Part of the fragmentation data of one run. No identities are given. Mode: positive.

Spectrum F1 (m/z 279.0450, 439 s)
109.0994[12] / 154.1265[24] / 173.1221[12] / 179.1513[84] / 183.0784[24] /
185.1331[35] / 193.0750[11] / 201.0275[21] / 201.0470[100] / 203.0608[20] /
209.0918[12] / 236.0930[17] / 251.0564[12] / 260.0971[21]

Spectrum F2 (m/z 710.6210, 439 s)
259.2397[20] / 272.2561[9] / 276.2684[100] / 277.2745[16] / 294.2760[7] /
338.3115[4] / 368.3153[7] / 530.4913[38] / 531.4942[14] / 532.5081[19] /
533.5150[4] / 548.4982[7]

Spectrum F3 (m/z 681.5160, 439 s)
283.2196[20] / 293.2274[25] / 297.2572[24] / 345.1786[100] / 345.1992[25] /
346.1789[18] / 377.3203[61] / 499.3141[23] / 539.3333[19] / 557.3337[37] /
568.3836[24] / 569.3929[23] / 612.4094[48] / 613.4100[28]

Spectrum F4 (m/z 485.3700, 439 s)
81.0712[11] / 139.0405[12] / 146.0633[15] / 148.1147[10] / 159.1156[17] /
174.0565[100] / 175.0635[14] / 191.0811[41] / 193.1047[44] / 207.0926[12] /
311.2910[12] / 312.3380[17] / 444.2827[16] / 485.3675[17]

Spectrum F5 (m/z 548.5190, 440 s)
96.0823[6] / 147.1182[6] / 254.2558[6] / 259.2411[32] / 272.2588[14] /
276.2690[100] / 277.2714[17] / 278.2558[6] / 294.2777[9] / 295.2852[10] /
511.3445[32] / 530.4843[20] / 531.4933[15] / 532.5148[21]

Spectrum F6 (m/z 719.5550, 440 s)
121.0860[8] / 175.1093[9] / 236.1533[11] / 252.0986[13] / 275.1534[12] /
400.1888[8] / 409.3169[9] / 460.3633[100] / 480.3810[13] / 498.3844[25] /
525.2898[9] / 660.5214[18] / 704.5540[15] / 719.5534[30]

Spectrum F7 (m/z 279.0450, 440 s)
79.0532[20] / 82.0741[17] / 92.0609[15] / 123.1215[18] / 124.1211[27] /
155.0854[16] / 162.1308[15] / 165.0712[16] / 181.1109[20] / 201.0482[75] /
234.0762[33] / 238.1015[33] / 265.1609[49] / 265.2367[100]

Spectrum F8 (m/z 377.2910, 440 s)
147.1160[17] / 157.0993[25] / 183.1076[17] / 183.1181[54] / 199.1500[18] /
223.1505[17] / 237.1587[20] / 251.1770[100] / 252.1769[36] / 252.1907[24] /
253.1967[52] / 293.2250[97] / 294.2291[27] / 307.2403[29]

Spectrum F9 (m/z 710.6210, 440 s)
259.2420[22] / 272.2574[14] / 276.2699[100] / 277.2720[22] / 294.2808[7] /
368.3166[12] / 530.4953[46] / 531.4969[19] / 532.5061[23] / 548.4985[5]

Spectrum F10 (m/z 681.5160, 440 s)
253.1949[12] / 301.1450[20] / 305.1549[22] / 317.1499[21] / 345.1605[20] /
345.1801[100] / 346.1783[18] / 377.3228[41] / 378.3241[15] / 499.3170[23] /
557.3289[33] / 557.3546[31] / 612.4069[73] / 613.4082[25]

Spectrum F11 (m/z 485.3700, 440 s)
146.0703[100] / 147.0707[23] / 163.0672[17] / 174.0487[39] / 174.0578[23] /
204.0634[17] / 213.1811[25] / 215.0845[19] / 283.2093[20] / 366.2909[23] /
427.2558[22] / 443.2933[39] / 469.2640[18] / 469.3898[18]

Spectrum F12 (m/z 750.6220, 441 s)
236.1610[16] / 308.2814[20] / 456.3682[12] / 480.3636[20] / 486.3654[13] /
487.3922[19] / 496.2836[15] / 712.4903[13] / 718.3726[17] / 732.5433[24] /
734.5981[37] / 735.5753[13] / 735.6062[20] / 750.6191[100]

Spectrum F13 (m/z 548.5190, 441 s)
119.0877[9] / 133.0993[5] / 227.0944[7] / 247.2527[8] / 259.2395[21] /
260.2426[7] / 272.2574[5] / 276.2667[100] / 277.2660[28] / 277.2858[8] /
294.2797[10] / 311.2843[5] / 511.3350[8] / 548.5216[8]

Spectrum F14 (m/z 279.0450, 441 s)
100.0780[22] / 125.0930[46] / 148.0787[38] / 159.1189[29] / 178.1000[34] /
201.0387[100] / 202.0541[59] / 219.0693[26] / 234.0766[22] / 235.0822[26] /
235.1440[33] / 247.9312[61] / 263.1382[24] / 265.1539[92]

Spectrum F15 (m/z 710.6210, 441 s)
259.2409[16] / 272.2587[15] / 276.2676[100] / 277.2728[24] / 294.2785[7] /
368.3136[5] / 530.4911[41] / 531.4902[7] / 531.5156[4] / 532.5065[14] /
533.5080[5] / 548.4990[10]

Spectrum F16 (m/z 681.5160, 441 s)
293.2322[8] / 305.1545[14] / 317.1451[8] / 345.1785[100] / 346.1842[17] /
377.3202[44] / 378.3275[8] / 557.3228[12] / 557.3486[16] / 568.3781[23] /
569.3864[9] / 612.4034[73] / 613.4113[26] / 614.4188[9]

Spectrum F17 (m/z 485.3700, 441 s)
174.0462[72] / 174.0586[100] / 176.0748[35] / 203.0804[62] / 227.1434[37] /
267.1756[46] / 293.0837[39] / 331.1467[29] / 387.2198[29] / 416.3100[48] /
423.2850[39] / 441.3292[39] / 444.3007[33] / 452.2989[66]

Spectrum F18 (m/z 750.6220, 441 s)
302.1887[22] / 377.3223[53] / 404.1757[17] / 428.2234[22] / 496.3080[18] /
518.3183[25] / 636.3616[22] / 709.4487[25] / 712.4461[17] / 720.4327[17] /
734.5976[100] / 735.5845[82] / 748.6136[55] / 750.6215[57]

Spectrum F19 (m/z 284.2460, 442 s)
71.0852[36] / 111.0511[51] / 184.0811[100] / 202.1307[68] / 206.1150[66] /
239.0782[60] / 239.1881[63] / 241.2025[60] / 246.1228[97] / 251.1876[40] /
255.1689[57] / 269.1032[63] / 282.1133[86]

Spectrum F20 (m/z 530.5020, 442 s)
167.0920[16] / 201.0762[7] / 232.1334[8] / 233.2232[4] / 259.2429[32] /
260.2616[6] / 276.2667[100] / 276.3361[7] / 277.2782[5] / 278.1187[6] /
392.1905[6]

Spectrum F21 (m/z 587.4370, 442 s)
223.1041[64] / 264.1431[53] / 279.1766[62] / 295.1785[43] / 336.2531[55] /
348.2133[64] / 376.0919[98] / 389.2749[55] / 462.1761[43] / 475.0613[45] /
513.3387[55] / 535.3323[55] / 545.6876[66] / 555.4070[100]

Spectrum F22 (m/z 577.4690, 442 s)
213.1311[62] / 229.1644[56] / 262.2185[100] / 277.2597[60] / 279.2309[62] /
401.3608[91] / 402.3524[69] / 408.1993[69] / 418.3741[73] / 443.2933[76] /
467.0996[76] / 477.1602[58] / 485.3108[60] / 488.3441[53]

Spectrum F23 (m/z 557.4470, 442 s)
160.0763[100] / 161.0800[11] / 215.1562[7] / 260.1292[8] / 263.1708[9] /
434.2286[6] / 480.3812[6] / 497.3958[8] / 515.4127[38] / 515.4390[10] /
529.4043[7] / 540.3793[7] / 540.4038[12] / 541.4042[8]

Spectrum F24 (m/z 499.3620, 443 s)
131.0825[2] / 144.0784[4] / 159.0843[1] / 174.0475[2] / 222.1227[2] /
236.1277[1] / 265.1567[4] / 287.0117[1] / 429.1218[1] / 464.3270[1] /
467.3175[1] / 469.2633[2] / 481.3781[4] / 499.3610[100]

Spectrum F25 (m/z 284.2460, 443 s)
83.0874[68] / 95.0833[68] / 171.1180[55] / 186.0832[72] / 205.1949[61] /
217.0911[44] / 224.1457[44] / 225.1753[51] / 227.1356[55] / 238.0742[72] /
243.0945[82] / 265.1591[82] / 271.0655[72] / 284.2450[100]

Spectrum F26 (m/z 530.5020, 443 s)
111.1186[4] / 180.0981[8] / 188.0709[4] / 191.1104[5] / 259.2393[20] /
260.2361[6] / 272.2545[7] / 276.2661[100] / 277.2714[8] / 278.2748[7] /
489.3177[4] / 514.5151[7] / 530.4986[83]

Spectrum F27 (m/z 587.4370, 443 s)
131.0800[65] / 149.1338[61] / 217.1562[87] / 245.2237[38] / 276.2619[33] /
281.1590[97] / 348.2852[54] / 398.3708[35] / 475.3405[100] / 495.3177[47] /
506.3796[43] / 510.4549[64] / 570.5146[47] / 571.4891[61]

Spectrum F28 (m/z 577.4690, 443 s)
109.1034[31] / 117.0501[33] / 174.0584[23] / 242.0472[35] / 250.1692[27] /
279.2335[24] / 298.2727[21] / 401.3522[37] / 404.3712[26] / 516.5084[100] /
525.3533[45] / 544.3780[31] / 558.3727[21] / 559.4730[34]

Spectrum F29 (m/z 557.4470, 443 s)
159.0731[7] / 160.0759[100] / 161.0664[18] / 161.0835[25] / 300.2903[12] /
355.2905[8] / 480.3956[7] / 497.4123[17] / 515.4058[22] / 515.4260[13] /
516.3541[11] / 516.4182[31] / 540.4068[31] / 541.4069[7]

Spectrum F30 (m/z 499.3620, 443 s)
144.0793[8] / 144.0892[4] / 187.0864[13] / 236.1509[7] / 243.2095[4] /
281.1209[3] / 327.2048[5] / 351.3039[3] / 440.1569[5] / 459.2696[2] /
481.3700[7] / 482.3281[2] / 483.4012[2] / 499.3601[100]

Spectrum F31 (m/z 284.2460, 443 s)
97.0979[35] / 112.1243[31] / 119.0838[40] / 143.0853[36] / 145.0646[36] /
222.1533[25] / 245.0615[31] / 250.1707[27] / 256.0966[27] / 259.0561[27] /
267.0668[100] / 269.1673[45] / 270.1137[64] / 284.2483[45]

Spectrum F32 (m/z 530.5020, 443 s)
111.0261[8] / 147.1156[4] / 161.1361[9] / 259.2355[7] / 259.2465[18] /
260.9041[6] / 276.2651[88] / 277.2588[4] / 277.2741[6] / 363.0792[11] /
377.1968[8] / 489.3285[16] / 493.3546[4] / 530.4946[100]

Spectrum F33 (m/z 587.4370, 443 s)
177.1724[26] / 252.2301[26] / 264.2344[28] / 276.2492[28] / 276.2669[86] /
277.2709[100] / 294.2481[43] / 310.3086[30] / 324.3002[28] / 417.3707[63] /
511.4715[30] / 528.4811[29] / 570.4888[54] / 572.4313[30]

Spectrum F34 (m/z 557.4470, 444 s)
148.0755[13] / 160.0759[100] / 183.0857[12] / 251.1143[12] / 364.1857[34] /
497.4084[15] / 497.4628[16] / 515.4239[99] / 516.4360[13] / 524.3327[17] /
540.3039[13] / 540.3937[15] / 555.3959[28] / 557.4485[23]

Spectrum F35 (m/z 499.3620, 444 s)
95.0870[7] / 117.0707[10] / 144.0819[64] / 155.0813[14] / 236.1558[9] /
261.1223[19] / 342.3548[7] / 459.2460[9] / 462.3403[11] / 471.2887[6] /
481.4059[8] / 482.3880[16] / 483.3878[16] / 499.3601[100]

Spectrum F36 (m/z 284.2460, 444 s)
131.0789[62] / 173.0953[23] / 213.1644[25] / 227.1747[45] / 228.1370[27] /
237.0842[25] / 241.1702[77] / 245.0809[90] / 251.1697[22] / 255.1715[30] /
256.0959[100] / 257.1760[22] / 268.1829[25] / 269.1177[31]

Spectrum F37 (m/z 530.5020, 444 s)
95.0545[6] / 121.1031[6] / 122.0990[10] / 197.0838[5] / 259.2448[8] /
276.2682[100] / 277.2868[8] / 293.2333[10] / 316.8035[11] / 350.3127[5] /
433.2614[6] / 488.3636[7] / 489.3236[8] / 490.3260[6]

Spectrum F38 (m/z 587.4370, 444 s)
175.1513[57] / 201.1377[53] / 276.2704[100] / 277.1512[65] / 277.2692[61] /
282.2300[56] / 306.2802[62] / 307.2820[65] / 391.0728[72] / 432.2428[51] /
483.4787[51] / 510.4706[75] / 510.4956[77] / 528.4679[78]

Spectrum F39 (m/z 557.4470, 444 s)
67.0525[70] / 119.0878[39] / 125.0954[59] / 151.1059[62] / 160.0757[66] /
171.0879[80] / 173.1250[49] / 255.2310[73] / 271.0125[48] / 382.3624[61] /
412.2538[42] / 424.3679[100] / 453.1901[51] / 516.4299[44]

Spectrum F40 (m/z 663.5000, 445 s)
227.7888[4] / 439.2041[11] / 495.2519[29] / 495.2709[74] / 496.2694[39] /
551.3265[100] / 551.6663[5] / 552.3107[5] / 552.3302[22] / 553.3151[8] /
607.3892[30]

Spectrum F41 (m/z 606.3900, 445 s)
151.1496[12] / 155.0775[15] / 183.1153[14] / 199.1475[15] / 230.0384[67] /
230.0509[21] / 281.1577[10] / 293.2282[19] / 377.3205[100] / 378.3074[16] /
439.1950[17] / 495.2736[27] / 526.3829[11] / 551.3212[13]

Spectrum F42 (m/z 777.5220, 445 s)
83.0786[14] / 226.1681[15] / 250.1771[14] / 297.0747[33] / 298.0813[20] /
304.7240[15] / 341.1049[100] / 342.1025[22] / 376.3116[58] / 377.3055[18] /
377.3199[57] / 378.3197[14] / 462.1929[13] / 661.3787[29]

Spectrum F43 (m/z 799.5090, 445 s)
149.1335[6] / 423.1042[100] / 424.1082[21] / 521.3124[9] / 522.2994[5] /
711.5315[4]

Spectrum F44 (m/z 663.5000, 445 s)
296.1906[6] / 439.2053[8] / 440.2179[10] / 495.2664[100] / 496.2569[13] /
496.2796[24] / 497.2600[10] / 551.3344[57] / 552.3309[38] / 553.3445[9] /
607.3997[26] / 608.4037[13] / 663.4903[17]

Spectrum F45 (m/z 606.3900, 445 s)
212.0247[10] / 230.0449[32] / 251.1784[11] / 265.1585[12] / 272.1644[11] /
293.2259[11] / 352.1995[15] / 365.3822[13] / 377.3185[100] / 378.3179[20] /
379.3234[9] / 495.2595[17] / 495.3905[9] / 589.5278[9]

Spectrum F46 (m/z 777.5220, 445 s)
226.1741[11] / 250.1678[17] / 251.1799[13] / 297.0613[15] / 297.0795[32] /
341.1019[100] / 342.1080[27] / 376.3033[54] / 376.3247[33] / 377.3219[84] /
378.3162[20] / 661.3842[11] / 701.4279[16] / 703.3984[14]

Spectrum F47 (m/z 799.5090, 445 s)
391.0809[9] / 423.1014[100] / 424.1083[31] / 781.5264[8]

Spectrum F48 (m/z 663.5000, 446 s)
439.2050[19] / 495.2632[65] / 495.3004[5] / 496.2705[24] / 497.2695[6] /
551.3294[100] / 552.3234[11] / 552.3476[6] / 607.3928[32] / 608.4031[12]

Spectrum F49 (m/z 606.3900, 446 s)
125.1273[19] / 252.1812[15] / 267.1100[27] / 293.2272[24] / 308.2036[20] /
377.3205[100] / 378.3155[34] / 390.3339[20] / 495.2415[21] / 495.2691[77] /
496.2635[24] / 551.3035[23] / 551.3304[38] / 578.4471[18]

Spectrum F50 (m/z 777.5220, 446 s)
226.1728[10] / 250.1681[8] / 251.1780[16] / 296.2466[8] / 297.0764[43] /
298.0814[18] / 341.1014[100] / 342.1077[14] / 369.0828[8] / 369.1173[7] /
376.3142[34] / 377.3180[45] / 662.3910[8] / 759.5958[9]

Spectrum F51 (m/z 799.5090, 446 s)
155.0818[4] / 423.1024[100] / 424.0965[4] / 424.1136[14]

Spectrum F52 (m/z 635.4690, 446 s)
95.0843[24] / 185.1547[24] / 197.1394[24] / 245.2229[28] / 249.1547[46] /
255.2233[46] / 258.0969[30] / 264.1942[28] / 337.2303[31] / 339.3012[67] /
355.2878[50] / 528.2887[43] / 577.3770[100] / 601.5216[32]

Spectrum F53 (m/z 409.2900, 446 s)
95.0858[82] / 121.0992[61] / 159.0716[48] / 170.1232[75] / 173.1016[96] /
173.1340[46] / 177.0938[43] / 209.1268[78] / 267.1691[67] / 267.1815[51] /
281.1911[55] / 287.1996[45] / 391.2993[100] / 394.3160[90]

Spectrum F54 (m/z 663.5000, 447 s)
390.1865[5] / 439.1919[8] / 439.2122[8] / 495.2342[8] / 495.2676[100] /
496.2679[44] / 551.3256[94] / 552.3287[40] / 552.5380[5] / 553.3251[12] /
607.3850[41] / 608.3948[21] / 625.4030[9] / 663.4902[7]

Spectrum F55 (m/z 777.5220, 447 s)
145.1056[10] / 226.1732[8] / 250.1699[16] / 297.0760[45] / 340.0916[11] /
341.1039[100] / 342.1113[13] / 376.3122[41] / 377.3108[18] / 377.3249[30] /
378.3284[13] / 402.2058[10] / 601.5118[9] / 721.4872[8]

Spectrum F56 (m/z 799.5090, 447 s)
208.0609[6] / 423.1031[100] / 424.1105[14] / 426.1150[7] / 450.2357[5] /
509.2034[9] / 570.4101[4] / 726.3853[5] / 783.6171[6]

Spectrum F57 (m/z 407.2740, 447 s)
163.1086[34] / 187.0833[42] / 203.1363[37] / 227.1342[48] / 250.0987[22] /
267.1765[100] / 268.1776[29] / 281.1451[44] / 295.2355[42] / 335.2649[23] /
379.3062[23] / 391.2977[43] / 391.3181[50] / 392.3122[33]

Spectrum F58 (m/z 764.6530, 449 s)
102.1288[100] / 250.1682[23] / 327.1399[14] / 341.1065[26] / 343.0933[12] /
376.3154[13] / 377.3122[32] / 378.3120[12] / 378.3476[16] / 388.1287[15] /
469.2364[19] / 608.3784[11] / 609.3737[14] / 679.4595[12]

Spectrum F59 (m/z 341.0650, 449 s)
161.0962[7] / 183.1880[6] / 215.1496[6] / 258.1165[6] / 269.0860[9] /
270.0886[6] / 271.1017[12] / 279.0781[6] / 283.0424[6] / 297.0760[100] /
298.0770[36] / 298.0898[42] / 299.0924[20] / 325.0715[10]

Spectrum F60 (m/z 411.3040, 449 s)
147.0778[27] / 161.0864[27] / 161.0968[100] / 162.1046[22] / 201.1303[20] /
227.1443[42] / 254.1691[33] / 255.1705[67] / 285.1864[72] / 286.1884[34] /
287.1947[70] / 323.2391[21] / 379.3018[61] / 385.3341[21]

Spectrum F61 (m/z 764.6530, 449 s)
74.0964[12] / 102.1289[100] / 162.1414[9] / 257.0406[9] / 297.0748[13] /
337.2606[8] / 341.1076[12] / 377.3218[21] / 388.1352[31] / 504.2881[10] /
603.5441[8] / 655.4847[14] / 667.2460[10] / 702.2378[7]

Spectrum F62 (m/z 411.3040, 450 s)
161.0949[61] / 173.0955[31] / 213.1300[20] / 225.1267[23] / 227.1405[63] /
228.1446[30] / 241.1548[17] / 253.1605[22] / 254.1653[17] / 255.1750[100] /
285.1883[67] / 287.1955[47] / 309.2215[25] / 379.3009[42]

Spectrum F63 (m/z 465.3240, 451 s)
187.1130[21] / 199.1584[21] / 231.1184[14] / 248.1051[16] / 309.1501[100] /
321.1833[17] / 340.1912[13] / 377.1719[13] / 422.3275[54] / 428.2950[22] /
433.3220[16] / 435.3116[16] / 450.3223[39]

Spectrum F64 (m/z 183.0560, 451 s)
100.9564[100] / 102.9557[10] / 128.0664[35] / 141.9838[16] / 144.0907[11] /
152.0540[9] / 155.0881[53] / 157.1047[8] / 167.0773[21] / 167.0915[51] /
168.0916[44] / 168.1030[7] / 169.0949[30]

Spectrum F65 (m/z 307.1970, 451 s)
133.0952[72] / 147.1155[47] / 173.1342[44] / 183.1166[100] / 184.1236[39] /
185.1247[76] / 197.1297[48] / 197.1403[47] / 209.1325[51] / 211.1409[39] /
211.1581[67] / 241.2041[39] / 265.0725[47] / 265.1885[42]

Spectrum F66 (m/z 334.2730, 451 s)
70.0645[75] / 98.0675[52] / 137.1314[51] / 154.1279[69] / 168.1314[95] /
181.1379[52] / 183.1650[92] / 196.1637[51] / 238.2141[100] / 264.2279[47] /
266.2415[90] / 267.2452[56] / 296.3122[95] / 334.2685[55]

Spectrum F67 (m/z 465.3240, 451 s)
85.9753[3] / 117.0915[4] / 159.1069[6] / 177.1134[9] / 188.0649[9] /
212.1039[3] / 285.1200[6] / 318.0923[4] / 423.1574[6] / 425.3138[5] /
426.1099[5] / 435.2835[5] / 438.3368[7] / 465.3278[100]

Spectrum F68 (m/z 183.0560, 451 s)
98.9602[16] / 100.9560[64] / 101.9580[11] / 125.0024[13] / 140.9921[13] /
141.9844[34] / 142.0721[48] / 145.0255[10] / 155.0843[65] / 157.1047[15] /
165.0696[10] / 167.0845[13] / 168.0954[100] / 181.0697[21]

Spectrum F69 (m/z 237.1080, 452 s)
81.0727[33] / 138.0689[39] / 145.0988[21] / 167.0890[77] / 178.0786[30] /
181.1019[71] / 183.1062[33] / 184.1114[23] / 195.0789[96] / 195.0925[76] /
195.1181[67] / 197.1339[31] / 209.1258[33] / 209.1362[100]

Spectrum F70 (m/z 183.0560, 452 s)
100.9563[36] / 101.9501[29] / 102.9570[8] / 129.0672[12] / 131.0824[10] /
141.9830[24] / 142.0751[22] / 145.0308[10] / 153.0713[31] / 155.0835[100] /
156.0931[25] / 167.0845[7] / 168.0937[37] / 169.1031[32]

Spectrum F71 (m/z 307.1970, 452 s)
95.0882[33] / 121.0958[93] / 135.1167[59] / 143.0909[37] / 171.1148[46] /
177.0731[29] / 181.1425[37] / 186.1317[61] / 195.1214[41] / 197.1294[100] /
225.1552[31] / 256.1058[30] / 278.1210[34] / 293.2756[96]

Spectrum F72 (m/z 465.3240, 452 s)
190.1100[10] / 195.1832[8] / 209.1386[7] / 217.1046[7] / 250.1958[9] /
294.1037[9] / 297.1768[9] / 419.3690[6] / 426.3309[6] / 426.3583[8] /
426.3797[7] / 435.3121[6] / 450.3846[12] / 465.3295[100]

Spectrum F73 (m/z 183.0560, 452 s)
100.9572[60] / 102.9522[37] / 103.9575[46] / 143.0879[30] / 143.9801[35] /
145.0295[18] / 153.0641[38] / 155.0850[60] / 157.0984[29] / 164.0692[37] /
167.0824[100] / 168.0871[27] / 168.0969[20] / 169.0968[69]

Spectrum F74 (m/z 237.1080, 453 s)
105.0686[52] / 130.0796[50] / 143.0882[100] / 147.1142[30] / 153.0729[33] /
162.0490[30] / 181.0974[53] / 182.1047[35] / 183.1230[78] / 195.0808[59] /
195.1153[32] / 195.1438[29] / 209.1296[92] / 221.1285[54]

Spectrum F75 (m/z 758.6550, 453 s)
86.0926[11] / 184.0738[100] / 478.3483[5] / 480.3685[6] / 498.3782[18]

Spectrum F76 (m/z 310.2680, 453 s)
95.0835[38] / 125.0905[34] / 126.1347[15] / 135.1154[15] / 147.1155[19] /
149.1316[26] / 153.1238[15] / 183.1745[16] / 240.2374[38] / 241.1876[37] /
275.1816[28] / 275.2762[100] / 293.1894[38] / 293.2867[46]

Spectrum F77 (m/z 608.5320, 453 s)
183.1016[16] / 251.1782[30] / 313.2196[21] / 377.3226[47] / 412.2113[15] /
429.3295[13] / 439.2073[16] / 495.2694[100] / 496.2541[30] / 496.2734[40] /
552.3299[15] / 570.3320[15] / 590.4387[15] / 591.4556[12]

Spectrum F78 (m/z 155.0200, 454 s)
129.0678[29] / 140.0689[11] / 141.0689[11] / 142.0749[94] / 143.0838[26] /
153.0700[100]

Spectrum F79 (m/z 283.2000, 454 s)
133.1120[79] / 184.1307[44] / 185.1342[67] / 204.0565[42] / 211.1067[60] /
213.1921[42] / 225.1381[100] / 239.0799[35] / 242.2837[42] / 253.1548[73] /
254.1723[40] / 258.0737[35] / 266.0830[39] / 283.2005[84]

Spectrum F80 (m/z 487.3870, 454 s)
148.0761[5] / 175.0867[67] / 176.0700[100] / 176.0920[4] / 177.0761[10] /
193.0973[78] / 194.1016[12] / 469.3770[20] / 487.3874[62]

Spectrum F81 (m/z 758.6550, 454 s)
86.0969[10] / 124.9954[5] / 184.0735[100] / 185.0782[5] / 480.3683[5] /
498.3758[23] / 499.3780[5]

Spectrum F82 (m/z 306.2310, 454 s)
109.1024[54] / 183.1198[100] / 185.1320[56] / 199.1493[43] / 200.1458[33] /
201.1756[35] / 228.1079[33] / 249.2643[58] / 251.1824[76] / 252.1893[58] /
253.1936[39] / 264.2399[62] / 278.2272[32] / 306.2267[49]

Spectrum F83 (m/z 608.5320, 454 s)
243.1367[28] / 260.1494[52] / 295.2462[41] / 313.2192[71] / 317.1462[31] /
377.3249[50] / 420.2966[30] / 495.2534[48] / 495.2830[100] / 496.2640[55] /
496.2785[64] / 551.3361[47] / 580.2830[98] / 606.4820[32]

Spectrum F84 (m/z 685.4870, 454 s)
136.0579[13] / 136.0650[16] / 239.0460[16] / 249.0846[14] / 293.2306[12] /
310.1107[100] / 377.3045[8] / 377.3172[11] / 377.3359[8] / 378.3221[18] /
386.1985[10] / 483.3462[8] / 571.2746[10] / 667.4454[8]

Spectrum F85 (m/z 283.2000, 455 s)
83.0853[25] / 93.0646[27] / 133.0499[20] / 147.1218[28] / 157.0959[59] /
187.1425[23] / 199.1469[100] / 201.1665[36] / 205.1622[51] / 213.1676[40] /
226.1629[24] / 228.1792[36] / 255.0682[26] / 270.1745[47]

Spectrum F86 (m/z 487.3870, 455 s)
174.0512[5] / 175.0856[72] / 175.1688[6] / 176.0714[100] / 176.0932[9] /
177.0681[6] / 193.0965[75] / 194.1015[5] / 469.3730[20] / 469.3975[5] /
470.3703[9] / 487.3913[76]

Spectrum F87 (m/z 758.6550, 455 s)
86.0911[5] / 125.0002[10] / 184.0724[100] / 185.0833[5] / 498.3813[29] /
499.3824[6]

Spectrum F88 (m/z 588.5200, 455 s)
173.1275[23] / 235.1095[18] / 306.2695[34] / 306.2839[52] / 306.3020[63] /
307.2823[100] / 308.2945[61] / 324.2944[34] / 325.2910[27] / 336.0844[17] /
501.0796[30] / 542.4848[18] / 571.4357[19] / 577.3277[19]

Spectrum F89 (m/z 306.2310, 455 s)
97.1085[32] / 106.0748[21] / 153.1216[17] / 157.1059[42] / 177.1602[19] /
183.1190[100] / 208.2171[21] / 209.1358[13] / 223.1295[15] / 228.1734[13] /
237.1688[17] / 239.1840[18] / 251.1754[44] / 291.1111[19]

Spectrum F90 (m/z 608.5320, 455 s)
161.0956[35] / 195.1151[15] / 295.1317[18] / 299.1670[20] / 310.2126[71] /
328.2567[27] / 350.2202[18] / 439.1915[35] / 495.2658[100] / 496.2430[15] /
496.2736[29] / 577.4009[17] / 589.3419[21] / 590.5637[16]

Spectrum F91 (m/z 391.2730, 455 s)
155.0865[70] / 171.0746[36] / 175.1508[32] / 183.1177[58] / 185.1206[50] /
213.1212[28] / 213.1653[32] / 269.1905[52] / 291.2003[28] / 297.2646[26] /
300.1109[43] / 323.2324[100] / 337.2828[34] / 377.3238[35]

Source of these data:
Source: Lecanicillium psalliotae
Acquired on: Xevo TQ MS
Study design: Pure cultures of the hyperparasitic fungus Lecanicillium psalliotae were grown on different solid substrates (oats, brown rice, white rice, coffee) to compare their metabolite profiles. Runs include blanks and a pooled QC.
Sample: strain: H35; medium: coffee
Title: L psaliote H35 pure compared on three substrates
